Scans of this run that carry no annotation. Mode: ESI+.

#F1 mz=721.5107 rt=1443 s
m/z	I
184.075	100
185.079	15
238.894	4
293.809	4
320.764	4
359.377	5
372.387	4
416.452	4
441.209	4
545.659	4

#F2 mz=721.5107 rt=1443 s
m/z	I
184.040	100
437.328	14
580.675	27
594.485	11
597.614	24
601.617	13
623.720	35
633.233	12
660.823	11
661.674	14
685.543	15
690.123	9
702.914	12
703.640	49

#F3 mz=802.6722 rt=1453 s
m/z	I
184.063	100
759.571	5
760.550	2
802.664	96

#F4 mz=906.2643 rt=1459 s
m/z	I
149.046	47
167.057	20
221.086	58
225.044	55
239.097	55
281.052	27
285.012	36
299.063	75
341.020	24
355.072	92
359.030	100
400.988	15
415.038	18
429.092	34

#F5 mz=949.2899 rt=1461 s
m/z	I
286.016	12
381.451	7
531.430	6
538.602	7
582.320	6
653.757	10
669.906	16
850.689	6
867.552	100
888.802	25
889.628	18
891.835	5
904.537	8
918.708	6

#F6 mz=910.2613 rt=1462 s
m/z	I
341.028	28
342.019	11
342.999	24
355.021	27
356.050	31
357.043	47
358.068	18
359.062	17
429.091	52
430.112	56
431.063	100
432.036	53
433.109	44
892.974	16

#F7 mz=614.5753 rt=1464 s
m/z	I
160.995	83
173.843	75
173.905	80
184.070	97
245.110	79
266.267	77
285.334	100
538.383	86

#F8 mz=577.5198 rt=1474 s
m/z	I
135.087	22
219.203	14
237.127	55
238.175	67
247.289	21
265.160	100
266.222	77
267.266	27
321.355	19
322.292	16
341.218	27
503.534	22
559.629	28
560.444	15

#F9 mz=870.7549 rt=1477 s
m/z	I
183.992	11
632.556	17
650.635	10
794.030	13
794.693	100
810.715	2
811.772	8
812.589	37
813.514	3

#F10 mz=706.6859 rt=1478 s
m/z	I
184.164	11
356.291	6
453.313	4
454.191	12
455.177	3
565.500	3
579.389	33
580.342	100
630.745	19
646.465	3
648.663	14
649.628	5
675.802	6
688.737	8

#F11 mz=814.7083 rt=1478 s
m/z	I
93.071	2
136.947	3
154.829	3
184.074	100
188.806	2
253.272	3
264.270	24
265.274	23
266.278	5
330.110	3
345.896	3
602.327	3
614.213	2
629.685	3

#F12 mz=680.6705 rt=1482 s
m/z	I
266.136	13
311.292	21
383.457	13
395.358	16
519.393	10
593.605	23
603.997	12
604.669	52
620.588	21
622.413	44
644.733	24
662.155	53
663.398	100
664.162	18

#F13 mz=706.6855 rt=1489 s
m/z	I
101.050	4
122.908	4
146.842	4
184.074	100
187.099	3
291.917	3
309.810	4
327.082	5
406.294	4
420.769	4
453.222	4
454.229	13
537.094	6
580.367	32

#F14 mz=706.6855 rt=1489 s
m/z	I
184.079	25
321.217	3
453.123	5
454.283	6
565.609	6
580.135	100
581.068	4
630.622	11
647.943	4
648.601	15
650.527	3
652.681	4
675.650	5
688.629	19

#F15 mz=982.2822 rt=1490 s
m/z	I
149.046	75
167.056	45
221.086	54
225.045	72
239.096	63
281.053	35
299.063	100
300.064	33
355.071	58
356.072	30
357.070	34
359.031	83
360.031	36
361.030	32

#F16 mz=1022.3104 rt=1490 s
m/z	I
253.080	31
282.266	34
454.294	67
571.934	28
741.687	52
744.437	38
754.538	36
809.403	37
941.508	44
957.786	30
963.756	100
964.606	54
965.633	46
994.747	39

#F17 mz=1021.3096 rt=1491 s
m/z	I
613.574	44
621.728	33
711.851	31
713.099	38
740.526	32
787.693	82
871.731	34
889.562	50
948.857	35
959.945	80
960.856	72
962.052	100
986.003	45
1003.992	42

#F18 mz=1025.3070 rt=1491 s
m/z	I
118.049	6
184.074	100
201.044	7
249.762	7
257.793	6
266.050	7
317.126	6
395.029	6
407.899	6
476.779	7
563.934	7
603.161	6
674.321	11
882.774	6

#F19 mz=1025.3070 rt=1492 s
m/z	I
455.356	34
635.717	29
726.449	29
743.767	40
808.751	29
881.127	100
882.214	62
937.226	30
951.015	35
965.796	58
968.779	52
989.844	48
995.285	34
1007.742	61

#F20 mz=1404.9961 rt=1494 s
m/z	I
704.481	55
751.768	46
844.550	35
863.625	36
871.452	41
872.438	30
884.029	37
1037.169	40
1171.891	42
1255.124	32
1345.135	100
1346.948	66
1359.214	51
1386.734	77

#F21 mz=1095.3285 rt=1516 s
m/z	I
430.234	34
524.413	36
723.769	55
785.447	43
800.824	36
857.007	33
894.834	40
895.841	74
989.846	100
1035.931	39
1046.195	62
1075.030	55
1078.087	87
1079.016	52

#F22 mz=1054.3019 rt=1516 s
m/z	I
149.046	55
167.057	29
184.074	27
221.086	58
225.044	59
239.096	57
281.052	31
285.012	28
299.063	100
300.064	25
355.072	77
356.073	42
359.030	57
360.032	24

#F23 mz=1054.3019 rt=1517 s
m/z	I
149.046	53
167.057	35
184.074	35
221.086	54
225.044	57
239.097	58
281.052	35
285.012	31
299.064	100
341.019	22
344.979	17
355.072	96
359.031	77
415.039	30

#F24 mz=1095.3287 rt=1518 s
m/z	I
430.393	36
487.308	40
491.149	37
605.593	37
757.544	24
813.532	34
966.766	22
1012.746	58
1015.887	21
1036.109	36
1036.935	50
1037.872	50
1075.766	64
1077.768	100

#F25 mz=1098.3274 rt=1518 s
m/z	I
428.167	86
471.456	19
483.245	26
758.331	69
874.547	39
894.604	47
929.382	53
1015.657	22
1027.784	19
1038.757	52
1039.617	19
1040.921	100
1051.523	20
1088.662	58

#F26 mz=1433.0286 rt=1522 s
m/z	I
575.624	54
822.456	38
825.573	53
840.375	54
844.504	32
851.044	48
857.649	100
858.574	39
871.498	89
872.546	51
885.473	68
1140.471	71
1179.151	61
1371.096	32

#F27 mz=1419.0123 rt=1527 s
m/z	I
689.556	12
823.504	33
825.518	28
826.534	15
843.364	17
852.471	20
853.598	20
872.561	11
877.551	24
878.514	10
1162.532	20
1190.178	13
1401.088	14
1419.003	100

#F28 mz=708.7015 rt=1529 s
m/z	I
292.241	15
322.331	12
427.268	39
547.575	21
562.736	12
605.555	26
632.603	100
633.324	35
648.633	45
650.165	18
650.827	33
651.833	8
690.242	58
690.888	29

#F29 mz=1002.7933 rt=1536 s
m/z	I
451.391	20
504.324	59
656.260	18
657.618	18
720.534	39
738.637	97
766.487	39
869.625	21
920.695	22
934.657	21
942.937	23
983.842	97
984.809	100
985.773	32

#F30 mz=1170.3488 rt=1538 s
m/z	I
275.097	36
566.377	26
702.560	29
865.960	54
919.775	100
981.137	37
1024.839	48
1027.900	34
1040.733	67
1055.849	55
1102.884	27
1111.890	75
1124.131	42
1153.927	95

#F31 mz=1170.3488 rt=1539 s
m/z	I
677.554	44
799.382	25
801.467	30
875.028	39
899.600	24
1026.015	24
1027.283	89
1050.873	100
1051.824	69
1097.142	38
1106.290	28
1113.369	67
1151.864	99
1152.796	68

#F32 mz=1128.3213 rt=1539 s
m/z	I
149.046	79
167.056	38
221.086	73
225.044	87
239.097	80
281.053	37
285.011	53
299.064	96
300.064	34
355.072	100
356.072	46
359.031	98
360.030	40
415.039	26

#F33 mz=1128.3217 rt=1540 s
m/z	I
149.046	53
167.056	34
221.086	57
225.045	70
239.096	65
281.053	29
285.012	43
299.064	96
341.020	27
344.978	16
355.072	100
359.031	91
415.038	26
429.091	17

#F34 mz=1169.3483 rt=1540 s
m/z	I
565.237	40
571.454	33
888.768	29
904.680	38
914.135	70
1025.001	43
1037.162	35
1044.101	32
1050.879	54
1052.154	100
1097.957	30
1108.863	53
1123.320	48
1126.325	37

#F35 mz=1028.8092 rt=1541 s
m/z	I
504.376	63
522.533	9
682.638	9
746.640	26
764.644	100
845.653	19
943.955	8
946.880	22
967.785	8
968.886	21
984.064	12
998.164	10
1010.719	18
1028.815	72

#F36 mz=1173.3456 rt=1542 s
m/z	I
473.507	70
531.426	32
534.233	22
570.597	41
571.427	72
586.319	43
918.350	92
967.125	47
1008.853	22
1011.304	33
1057.016	53
1090.949	100
1113.174	54
1156.045	83

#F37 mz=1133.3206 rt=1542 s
m/z	I
280.975	23
342.046	21
342.968	28
355.012	37
356.027	44
357.054	46
358.034	25
429.030	36
430.053	46
431.042	67
432.016	48
433.027	21
505.068	20
1050.771	100

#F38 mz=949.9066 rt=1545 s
m/z	I
132.066	2
268.301	8
338.307	18
399.360	100
605.602	70
606.604	2
949.907	3

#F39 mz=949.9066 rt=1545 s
m/z	I
399.721	100
605.688	70
606.356	43
931.856	2

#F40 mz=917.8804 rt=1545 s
m/z	I
268.301	5
338.307	9
367.334	100
605.602	41
618.596	2
917.881	36

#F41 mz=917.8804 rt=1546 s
m/z	I
605.818	100
899.791	13

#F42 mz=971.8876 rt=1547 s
m/z	I
634.730	2
840.995	4
896.133	4
940.041	100
941.022	47
954.087	3
955.102	2

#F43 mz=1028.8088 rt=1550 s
m/z	I
746.670	83
764.639	100
772.805	32
845.859	50
854.810	39
946.181	37
946.792	45
969.706	40
984.989	31
995.871	32
996.721	92
998.797	77
1010.839	78
1011.825	31

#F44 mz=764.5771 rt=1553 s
m/z	I
184.118	3
193.092	3
497.456	9
575.529	5
623.503	5
640.607	3
663.481	4
682.310	3
705.560	5
721.559	4
729.517	5
746.402	100
747.286	6
748.051	6

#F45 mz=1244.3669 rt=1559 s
m/z	I
564.012	24
796.704	16
889.905	17
896.839	53
934.746	21
1077.167	19
1169.474	45
1181.161	20
1187.023	20
1199.322	18
1200.103	18
1227.127	100
1227.989	45
1235.942	27

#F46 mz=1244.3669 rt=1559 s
m/z	I
592.483	13
641.174	15
896.737	42
897.848	13
904.660	14
905.522	20
906.466	16
922.732	30
923.726	75
924.815	14
1063.089	16
1141.842	13
1225.641	100
1226.827	84

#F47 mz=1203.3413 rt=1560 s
m/z	I
149.046	76
167.056	40
221.086	56
225.044	83
239.096	80
281.052	33
285.011	46
299.063	100
300.064	29
355.072	71
356.074	25
359.031	77
360.030	32
361.030	26

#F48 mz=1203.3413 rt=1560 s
m/z	I
149.046	54
167.056	38
221.085	58
225.044	81
239.096	48
281.053	33
285.010	30
299.063	100
300.065	25
355.072	63
356.073	24
359.031	87
360.031	34
415.040	23

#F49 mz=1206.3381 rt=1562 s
m/z	I
149.046	81
221.086	53
225.045	75
239.096	63
281.053	40
285.010	38
299.064	100
301.061	52
355.071	39
356.073	41
357.071	48
359.032	65
360.030	53
361.029	48

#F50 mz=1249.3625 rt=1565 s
m/z	I
363.145	45
679.523	29
951.605	43
984.780	22
1021.886	27
1065.791	26
1129.736	30
1145.291	19
1181.644	25
1189.183	38
1190.048	30
1211.763	39
1218.996	29
1231.720	100

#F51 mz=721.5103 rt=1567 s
m/z	I
184.073	10
364.434	4
397.353	16
437.135	5
464.445	3
469.222	12
581.087	4
595.328	100
623.537	5
639.353	6
661.363	6
663.375	6
702.699	9
703.679	19

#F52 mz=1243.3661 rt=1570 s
m/z	I
896.600	32
905.436	16
922.925	10
1056.168	9
1161.730	18
1162.661	12
1183.690	16
1184.485	9
1185.257	10
1214.429	12
1225.223	22
1225.955	100
1226.895	72
1227.553	12

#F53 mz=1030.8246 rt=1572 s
m/z	I
504.315	47
748.458	39
766.579	79
775.138	7
847.837	21
948.765	100
962.832	43
970.648	24
971.827	35
972.813	9
984.687	14
1000.826	10
1012.824	25
1013.884	21

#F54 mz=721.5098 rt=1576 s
m/z	I
184.132	12
338.703	2
364.349	2
397.283	4
469.186	20
595.393	100
597.509	3
605.173	2
636.378	2
639.285	3
661.392	5
663.681	4
702.797	6
703.693	12

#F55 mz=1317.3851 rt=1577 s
m/z	I
617.711	48
660.710	59
729.545	47
733.875	32
886.695	34
1062.528	30
1174.656	36
1236.786	55
1256.928	69
1261.046	42
1266.816	90
1277.874	53
1299.982	94
1301.171	100

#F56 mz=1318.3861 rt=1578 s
m/z	I
1263.229	14
1297.655	100

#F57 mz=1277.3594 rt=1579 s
m/z	I
267.017	12
281.002	51
325.007	17
341.030	33
342.031	15
355.041	100
356.044	39
357.078	20
429.045	86
430.167	40
431.251	18
503.017	54
505.167	24
577.106	16

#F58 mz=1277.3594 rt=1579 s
m/z	I
267.028	11
281.128	43
325.034	14
326.073	11
327.030	11
340.999	38
342.207	18
355.041	85
356.038	54
429.078	100
430.051	35
503.047	47
504.091	21
1243.675	14

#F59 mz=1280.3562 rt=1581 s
m/z	I
281.068	40
281.931	28
341.009	47
343.055	26
344.151	26
355.119	100
356.061	70
357.117	61
429.117	74
430.165	83
431.027	90
502.945	28
504.048	31
505.084	29

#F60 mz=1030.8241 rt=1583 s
m/z	I
504.456	55
716.286	27
748.594	26
766.466	71
948.767	52
962.751	100
970.602	61
971.243	26
984.879	44
988.732	27
1000.901	28
1012.030	56
1012.918	69
1013.707	67

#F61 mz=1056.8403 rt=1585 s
m/z	I
685.394	20
774.635	21
792.549	47
804.658	37
974.838	100
988.290	19
988.918	29
996.530	29
997.611	90
998.821	27
1024.473	27
1037.843	23
1039.096	64
1040.337	35

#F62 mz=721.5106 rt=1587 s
m/z	I
184.009	69
185.024	23
338.366	14
397.326	46
437.223	25
465.347	18
581.600	29
595.417	100
639.664	24
660.901	16
661.519	22
663.592	30
702.860	35
703.775	68

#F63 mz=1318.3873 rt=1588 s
m/z	I
985.239	19
1056.835	24
1133.438	49
1145.285	18
1150.702	14
1165.450	15
1168.445	25
1229.171	48
1231.622	24
1258.802	13
1267.793	13
1276.037	14
1301.164	100
1301.969	38

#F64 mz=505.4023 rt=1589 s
m/z	I
117.918	66
136.051	60
141.999	64
165.050	59
215.074	61
269.016	100
269.974	60
321.135	57
435.437	68

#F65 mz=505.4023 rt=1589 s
m/z	I
253.069	100
281.267	24
341.205	25
378.349	26
385.354	17
387.215	18
417.185	31
423.190	39
445.267	23
446.110	17
447.312	22
461.123	16
486.791	25
488.552	95

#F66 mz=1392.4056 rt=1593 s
m/z	I
450.227	40
797.449	25
934.325	5
1107.976	54
1252.188	26
1335.580	16
1365.370	42
1372.100	30
1375.827	100

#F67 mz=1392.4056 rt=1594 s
m/z	I
815.829	74
939.874	33
1194.232	38
1332.147	24
1334.082	100
1355.983	33
1363.212	94
1374.241	43
1375.391	42
1377.035	54

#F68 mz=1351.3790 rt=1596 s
m/z	I
430.393	19
720.764	23
965.196	23
1240.933	100
1302.153	53

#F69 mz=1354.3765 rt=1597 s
m/z	I
356.168	66
749.674	90
1039.818	17
1258.620	92
1271.955	34
1272.634	65
1297.883	12
1337.131	100

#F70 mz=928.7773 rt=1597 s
m/z	I
478.367	4
504.400	4
627.544	3
644.612	6
645.645	3
646.555	6
664.594	8
672.481	5
690.491	4
718.622	3
869.765	4
910.769	26
911.765	11
928.772	100

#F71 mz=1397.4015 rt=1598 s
m/z	I
692.337	26
821.500	100
975.529	37
1000.898	97
1052.948	15
1077.576	24
1116.115	29
1117.488	18
1144.973	31
1283.618	39

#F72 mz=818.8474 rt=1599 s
m/z	I
268.274	39
551.550	100
552.188	66
605.533	15

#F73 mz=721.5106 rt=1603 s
m/z	I
184.080	71
338.417	18
342.399	20
364.441	21
366.435	19
382.467	14
397.403	28
581.664	20
639.594	16
661.100	14
661.739	100
663.792	46
702.747	73
703.799	78

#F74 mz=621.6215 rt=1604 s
m/z	I
141.036	46
155.084	36
169.183	36
183.170	40
225.177	48
281.129	93
297.216	48
309.165	67
338.340	55
347.346	50
353.307	37
365.334	37
381.291	63
603.523	100

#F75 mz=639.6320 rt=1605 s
m/z	I
110.101	49
155.107	46
250.223	65
283.267	100
291.357	56
311.297	93
312.299	62
312.327	99
338.344	98
397.672	48
434.767	47
491.415	61
522.911	50
555.270	47

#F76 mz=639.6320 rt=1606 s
m/z	I
283.234	48
284.350	26
311.383	38
328.370	15
340.396	16
358.331	18
523.319	16
579.502	14
581.185	53
583.484	33
604.603	15
620.569	15
621.643	100
622.635	29

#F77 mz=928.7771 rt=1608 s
m/z	I
504.423	4
616.765	3
617.512	2
643.773	4
644.615	3
646.623	5
664.628	8
672.870	4
868.702	3
869.891	4
870.652	3
910.731	36
911.719	12
928.769	100

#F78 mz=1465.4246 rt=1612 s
m/z	I
579.677	65
846.641	28
862.415	42
889.302	20
901.276	60
914.890	80
1095.120	40
1135.908	100
1325.724	74
1405.333	34
1406.021	24
1406.829	32
1446.773	56
1447.817	49

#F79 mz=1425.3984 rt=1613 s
m/z	I
431.043	39
504.526	41
655.844	57
850.328	50
851.640	55
971.865	35
1180.296	43
1272.653	44
1354.660	67
1365.146	44
1373.287	100
1380.335	36
1408.229	47
1416.407	61

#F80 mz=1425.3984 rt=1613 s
m/z	I
325.107	22
356.040	79
429.124	68
430.222	24
832.148	4
849.384	70
850.586	30
1052.845	37
1364.715	28
1375.164	65
1384.309	14
1407.137	72
1408.467	100

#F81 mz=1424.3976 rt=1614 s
m/z	I
575.644	41
823.542	10
847.641	26
849.464	100
850.595	21
944.182	12
1132.545	12
1169.953	12
1312.346	14
1359.525	10
1365.388	13
1379.866	10
1407.151	14
1407.870	16

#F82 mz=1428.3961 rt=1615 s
m/z	I
430.214	100
577.581	58
605.898	51
833.823	52
849.514	44
850.791	40
851.954	50
879.791	68
1038.796	44
1261.463	55
1341.963	85
1374.206	70
1392.208	97
1410.456	90

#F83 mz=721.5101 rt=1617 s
m/z	I
184.080	100
364.280	23
366.412	27
397.320	22
437.287	24
581.642	24
595.666	27
597.593	20
636.557	20
639.054	24
661.578	36
663.671	27
702.874	48
703.774	68

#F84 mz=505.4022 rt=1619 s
m/z	I
164.059	55
248.266	65
269.016	100
331.394	54
399.450	63
457.442	55

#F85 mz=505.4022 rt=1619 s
m/z	I
252.936	51
281.095	13
283.092	21
329.281	15
341.070	20
355.250	13
364.811	13
423.208	18
445.256	29
447.330	22
469.506	14
487.568	100
488.481	50
496.549	14

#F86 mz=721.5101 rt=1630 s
m/z	I
184.061	100
366.427	22
397.451	21
581.429	21
595.554	27
597.486	33
601.676	21
623.683	32
639.489	41
660.499	39
661.349	32
663.685	56
702.711	40
703.692	74

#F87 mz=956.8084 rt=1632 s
m/z	I
478.419	11
496.528	7
657.627	12
658.557	16
672.658	6
674.709	4
700.660	12
718.617	25
773.874	5
869.763	4
896.790	5
910.478	6
938.764	14
956.805	100

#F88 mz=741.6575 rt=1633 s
m/z	I
373.457	5
468.309	7
496.472	11
523.458	5
524.416	5
600.557	5
659.543	6
681.666	5
682.511	20
683.570	6
723.050	8
723.750	63
724.750	5
741.666	100

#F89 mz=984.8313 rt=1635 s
m/z	I
700.600	35
702.577	51
719.623	25
720.658	51
731.692	41
732.639	55
733.620	26
902.471	31
924.580	51
938.670	88
941.926	27
965.844	97
966.882	100
967.645	48

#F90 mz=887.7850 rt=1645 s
m/z	I
184.074	100
214.135	11
323.261	17
465.002	13
541.346	11
585.560	12
631.531	23
633.550	16
737.400	12
780.837	17
800.250	12
827.963	12
841.515	11
865.042	13

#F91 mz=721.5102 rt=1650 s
m/z	I
184.126	100
383.392	28
397.410	23
437.357	14
465.457	23
597.462	16
634.800	24
638.807	27
660.908	57
661.589	53
663.472	33
702.723	28
703.659	54
704.425	23

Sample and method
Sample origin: Homo sapiens
Mass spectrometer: LTQ Orbitrap Velos
Strain: HEK293T
Time: 48 h
Material: cells
Treatment: viral protein NSP2 plasmid
Title: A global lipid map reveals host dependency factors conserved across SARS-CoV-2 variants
